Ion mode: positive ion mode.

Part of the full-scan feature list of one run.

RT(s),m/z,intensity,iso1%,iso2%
701,158.007,7.1e0,-,-
701,103.973,6.1e0,-,-
701,128.036,5.1e0,-,-
702,267.909,1.0e1,-,-
702,112.529,3.2e0,-,-
703,281.078,9.1e0,-,-
704,153.137,7.6e0,-,-
704,109.519,7.1e0,-,-
705,154.975,1.7e1,-,-
705,157.000,6.1e0,-,-
706,102.013,5.1e0,-,-
707,149.945,1.7e1,-,-
707,181.935,1.6e1,-,-
707,101.106,6.4e0,-,-
707,259.871,6.1e0,-,-
707,511.742,3.0e0,-,-
708,126.973,8.1e0,-,-
708,215.897,5.1e0,-,-
709,125.973,1.1e1,-,-
709,179.002,8.1e0,-,-
710,313.924,1.2e1,-,-
710,391.816,4.1e0,-,-
711,108.522,1.3e1,-,-
711,391.310,1.2e1,-,-
711,108.914,7.8e0,-,-
711,295.896,7.1e0,-,-
712,186.935,6.1e0,-,-
713,157.004,8.1e0,-,-
713,267.921,4.1e0,-,-
714,185.931,1.2e1,-,-
715,244.897,9.1e0,-,-
716,154.979,1.7e1,-,-
716,252.877,1.2e1,-,-
716,119.964,1.1e1,-,-
716,112.964,1.1e1,-,-
716,289.863,5.1e0,-,-
717,102.514,1.4e1,-,-
717,293.901,1.2e1,-,-
718,616.497,1.5e1,-,-
718,109.974,9.1e0,-,-
718,133.937,7.1e0,-,-
719,185.935,1.5e1,-,-
719,125.975,1.0e1,-,-
719,116.971,7.4e0,-,-
719,573.476,6.1e0,-,-
719,102.014,6.1e0,-,-
720,187.937,1.7e1,-,-
721,113.022,1.3e1,-,-
724,181.935,1.1e1,-,-
724,202.437,3.0e0,-,-
725,101.076,1.3e1,-,-
725,100.204,4.1e0,-,-
726,109.979,8.1e0,-,-
726,153.970,8.1e0,-,-
726,118.969,5.1e0,-,-
727,183.934,8.1e0,-,-
727,100.579,3.5e0,-,-
728,179.000,8.1e0,-,-
728,424.366,6.2e0,-,-
731,119.967,1.8e1,-,-
731,146.966,7.8e0,-,-
731,133.940,5.3e0,-,-
732,125.977,1.0e1,-,-
732,112.973,9.9e0,-,-
733,241.896,1.5e1,-,-
733,250.881,1.1e1,-,-
733,277.203,1.1e1,-,-
733,102.017,4.1e0,-,-
734,281.072,8.1e0,-,-
735,181.936,1.1e1,-,-
736,140.958,1.4e1,-,-
736,313.923,1.1e1,-,-
736,244.895,8.1e0,-,-
737,109.974,1.3e1,-,-
737,393.839,4.1e0,-,-
738,171.156,7.1e0,-,-
738,266.901,4.1e0,-,-
739,250.877,1.5e1,-,-
739,284.930,1.0e1,-,-
739,124.970,8.1e0,-,-
740,141.995,1.4e1,-,-
741,245.896,1.7e1,-,-
741,185.933,1.0e1,-,-
742,149.944,1.5e1,-,-
742,183.969,7.1e0,-,-
742,109.520,6.1e0,-,-
743,153.135,8.1e0,-,-
744,147.943,1.2e1,-,-
744,128.036,6.1e0,-,-
744,112.959,6.1e0,-,-
744,133.934,5.1e0,-,-
744,177.065,4.1e0,-,-
745,187.941,1.4e1,-,-
745,293.898,1.2e1,-,-
745,118.970,8.9e0,-,-
745,283.280,8.1e0,-,-
745,146.965,5.1e0,-,-
747,112.522,1.7e1,-,-
747,101.076,1.7e1,-,-
747,103.968,8.1e0,-,-
747,102.014,6.1e0,-,-
747,106.913,6.1e0,-,-
748,135.981,1.5e1,-,-
748,116.977,1.1e1,-,-
749,173.001,3.0e0,-,-
750,284.927,8.1e0,-,-
750,484.410,7.1e0,-,-
750,258.919,4.1e0,-,-
752,141.999,1.4e1,-,-
752,153.966,9.1e0,-,-
753,111.971,5.1e0,-,-
755,297.096,1.1e1,-,-
755,133.940,6.1e0,-,-
756,108.914,6.1e0,-,-
757,154.976,1.6e1,-,-
757,135.937,8.1e0,-,-
758,161.977,5.1e0,-,-
759,184.940,1.2e1,-,-
759,102.516,9.1e0,-,-
759,102.098,6.9e0,-,-
760,110.980,6.1e0,-,-
761,186.939,8.0e0,-,-
762,149.941,1.6e1,-,-
762,188.994,7.1e0,-,-
762,181.939,7.1e0,-,-
763,119.968,1.1e1,-,-
765,103.971,8.4e0,-,-
765,153.139,7.1e0,-,-
766,109.981,6.1e0,-,-
767,108.523,1.3e1,-,-
767,111.525,1.1e1,-,-
768,252.878,1.2e1,-,-
768,189.940,1.0e1,-,-
769,125.976,8.1e0,-,-
769,119.963,7.7e0,-,-
769,106.910,5.1e0,-,-
770,224.006,1.4e1,-,-
770,293.904,1.2e1,-,-
770,267.911,9.1e0,-,-
770,295.907,7.1e0,-,-
770,369.373,4.1e0,-,-
771,112.966,7.1e0,-,-
772,114.968,1.4e1,-,-
773,424.384,6.1e0,-,-
774,187.937,1.4e1,-,-
774,108.970,1.0e1,-,-
774,133.941,8.1e0,-,-
774,153.136,8.1e0,-,-
774,118.970,5.1e0,-,-
774,102.015,5.1e0,-,-
776,313.921,1.7e1,-,-
776,100.964,1.3e1,-,-
776,281.064,1.1e1,-,-
776,102.512,1.0e1,-,-
777,102.099,7.1e0,-,-
779,149.031,1.1e1,-,-
779,154.982,8.9e0,-,-
779,161.980,5.1e0,-,-
780,291.910,1.5e1,-,-
780,128.039,8.1e0,-,-
783,113.022,9.9e0,-,-
783,103.971,6.4e0,-,-
783,173.001,5.1e0,-,-
783,161.984,5.1e0,-,-
784,250.881,1.7e1,-,-
784,111.526,1.3e1,-,-
784,185.931,1.1e1,-,-
785,112.969,8.1e0,-,-
785,185.999,7.1e0,-,-
785,102.962,5.1e0,-,-
786,112.523,1.1e1,-,-
786,125.975,5.1e0,-,-
788,137.978,1.6e1,-,-
788,124.972,8.1e0,-,-
788,391.832,5.2e0,-,-
788,108.971,4.1e0,-,-
789,143.002,1.4e1,-,-
789,293.903,1.1e1,-,-
789,174.971,9.1e0,-,-
790,252.877,1.2e1,-,-
790,186.932,9.1e0,-,-
790,172.996,6.1e0,-,-
790,109.976,4.7e0,-,-
791,119.966,1.1e1,-,-
791,181.933,9.0e0,-,-
791,100.426,4.8e0,-,-
792,255.240,5.1e0,-,-
793,528.437,9.1e0,-,-
793,118.972,7.9e0,-,-
794,634.495,4.1e0,-,-
795,281.073,1.3e1,-,-
795,313.924,1.1e1,-,-
796,100.965,1.5e1,-,-
796,391.315,1.2e1,-,-
796,103.966,8.1e0,-,-
796,265.900,5.4e0,-,-
796,108.971,4.1e0,-,-
797,187.938,1.5e1,-,-
797,102.516,1.2e1,-,-
797,135.938,4.1e0,-,-
798,137.971,1.6e1,-,-
798,252.884,9.1e0,-,-
798,184.937,9.1e0,-,-
798,177.072,4.1e0,-,-
799,100.441,5.8e0,-,-
799,267.912,3.0e0,-,-
800,215.901,5.1e0,-,-
801,252.878,1.0e1,-,-
801,109.519,9.1e0,-,-
802,241.901,1.7e1,-,-
802,149.945,1.3e1,-,-
802,149.035,1.2e1,-,-
803,158.969,1.1e1,-,-
804,440.388,9.1e0,-,-
805,570.502,1.1e1,-,-
805,281.064,1.0e1,-,-
805,295.902,7.8e0,-,-
805,174.970,6.1e0,-,-
805,223.074,6.1e0,-,-
806,128.040,8.1e0,-,-
806,247.890,5.1e0,-,-
806,160.958,4.1e0,-,-
807,114.966,1.6e1,-,-
807,153.140,1.0e1,-,-
807,118.968,5.6e0,-,-
808,715.236,4.1e0,-,-
809,791.641,6.1e0,-,-
810,187.934,1.3e1,-,-
810,703.582,6.1e0,-,-
810,172.997,6.1e0,-,-
811,571.502,6.1e0,-,-
812,291.903,1.5e1,-,-
812,391.310,1.1e1,-,-
812,281.067,6.1e0,-,-
813,293.910,1.6e1,-,-
813,111.124,7.6e0,-,-
813,109.978,4.6e0,-,-
814,135.983,1.4e1,-,-
814,100.475,6.2e0,-,-
815,181.936,8.1e0,-,-
816,526.458,1.2e1,-,-
816,748.619,7.1e0,-,-
816,161.978,7.1e0,-,-
816,396.366,4.1e0,-,-
817,106.911,1.0e1,-,-
817,297.098,8.1e0,-,-
818,487.319,1.0e1,-,-
819,137.972,1.4e1,-,-
819,149.947,1.4e1,-,-
819,371.337,6.1e0,-,-
819,223.073,6.1e0,-,-
820,116.971,1.5e1,-,-
820,284.921,9.6e0,-,-
820,729.574,4.1e0,-,-
821,124.970,9.1e0,-,-
822,149.032,8.5e0,-,-
822,100.110,7.2e0,-,-
823,153.969,5.5e0,-,-
823,108.915,5.3e0,-,-
825,141.994,1.6e1,-,-
825,143.002,1.3e1,-,-
825,391.309,1.2e1,-,-
825,438.402,1.0e1,-,-
825,184.937,6.9e0,-,-
825,267.282,6.1e0,-,-
827,250.874,1.0e1,-,-
827,396.356,5.1e0,-,-
827,100.873,2.2e0,-,-
828,244.903,1.0e1,-,-
828,112.527,9.1e0,-,-
828,181.940,8.1e0,-,-
830,487.328,7.1e0,-,-
830,100.437,6.1e0,-,-
832,224.001,1.5e1,-,-
832,185.937,1.4e1,-,-
832,468.426,6.1e0,-,-
833,135.981,1.7e1,-,-
833,685.546,1.6e1,-,-
833,297.102,1.6e1,-,-
833,468.413,9.1e0,-,-
834,142.997,1.8e1,-,-
834,153.138,9.1e0,-,-
834,102.098,8.1e0,-,-
834,186.002,6.1e0,-,-
835,158.969,1.0e1,-,-
836,482.435,1.4e1,-,-
836,183.974,1.2e1,-,-
836,527.473,1.0e1,-,-
837,100.962,1.1e1,-,-
837,141.998,9.1e0,-,-
837,109.521,5.1e0,-,-
837,128.041,4.1e0,-,-
838,672.580,1.6e1,-,-
839,102.514,1.7e1,-,-
839,641.521,1.2e1,-,-
839,642.542,8.1e0,-,-
840,137.973,1.1e1,-,-
840,408.393,9.1e0,-,-
840,101.104,7.1e0,-,-
840,177.065,7.1e0,-,-
841,179.088,1.1e1,-,-
841,597.490,1.1e1,-,-
841,628.543,1.0e1,-,-
841,133.942,8.1e0,-,-
841,106.915,7.1e0,-,-
841,730.600,5.1e0,-,-
842,250.877,1.2e1,-,-
842,119.965,9.1e0,-,-
842,704.575,6.1e0,-,-
843,108.523,9.1e0,-,-
843,187.940,7.1e0,-,-
843,161.979,6.1e0,-,-
845,297.103,1.2e1,-,-
845,100.088,9.4e0,-,-
847,438.410,1.7e1,-,-
847,250.872,1.4e1,-,-
847,540.471,1.4e1,-,-
847,291.904,1.0e1,-,-
848,141.992,1.4e1,-,-
848,183.970,1.3e1,-,-
848,102.097,1.2e1,-,-
848,149.030,1.0e1,-,-
848,510.457,9.1e0,44,-
848,108.915,7.8e0,-,-
848,1471.529,3.0e0,-,-
848,532.408,3.0e0,-,-
849,284.928,1.2e1,-,-
849,223.078,8.5e0,-,-
849,660.551,5.1e0,-,-
850,496.444,1.5e1,-,-
850,281.074,1.3e1,-,-
850,704.582,1.2e1,-,-
851,452.426,1.7e1,-,-
851,224.001,1.7e1,-,-
851,730.599,1.3e1,-,-
852,716.586,1.5e1,-,-
852,661.277,1.5e1,-,-
852,297.099,1.1e1,-,-
852,512.435,6.1e0,-,-
853,553.459,8.1e0,-,-
853,663.522,6.1e0,-,-
853,179.081,6.1e0,-,-
853,154.970,5.1e0,-,-
854,128.037,9.1e0,-,-
855,672.548,1.4e1,-,-
856,137.972,1.1e1,-,-
856,286.920,6.1e0,-,-
857,641.517,1.1e1,-,-
857,291.916,8.1e0,-,-
857,119.969,6.1e0,-,-
859,135.937,5.1e0,-,-
859,105.964,5.1e0,-,-
860,554.482,1.0e1,-,-
860,366.335,7.1e0,-,-
860,171.162,6.1e0,-,-
860,128.042,6.1e0,-,-
861,540.467,1.3e1,-,-
861,584.507,1.3e1,-,-
862,313.923,9.1e0,-,-
862,133.940,4.1e0,-,-
863,157.000,1.1e1,-,-
863,149.031,9.5e0,-,-
863,282.293,7.6e0,-,-
863,672.561,7.1e0,-,-
863,284.923,6.1e0,-,-
864,283.284,1.3e1,-,-
865,187.938,1.2e1,-,-
865,149.036,7.1e0,-,-
866,483.447,1.4e1,-,-
866,439.398,5.1e0,-,-
866,161.978,5.1e0,-,-
867,183.973,1.6e1,-,-
867,338.365,1.1e1,-,-
868,147.941,1.8e1,-,-
868,149.942,1.6e1,-,-
868,443.371,1.2e1,-,-
869,103.965,8.8e0,-,-
869,366.348,7.1e0,-,-
869,137.977,7.1e0,-,-
869,483.423,6.1e0,-,-
870,440.375,9.1e0,-,-
870,267.290,8.1e0,-,-
871,149.030,9.1e0,-,-
871,641.546,4.7e0,-,-
872,135.975,1.0e1,-,-
872,108.525,8.1e0,-,-
873,571.492,1.4e1,-,-
873,102.133,6.1e0,-,-
874,149.947,1.4e1,-,-
874,112.979,5.1e0,-,-
875,111.528,1.5e1,-,-
875,283.277,1.1e1,-,-
875,144.994,1.0e1,-,-
876,158.975,1.1e1,-,-
876,282.290,1.0e1,-,-
877,244.899,1.2e1,-,-
877,143.000,1.2e1,-,-
877,396.358,3.0e0,-,-
878,106.913,6.1e0,-,-
879,338.361,1.4e1,-,-
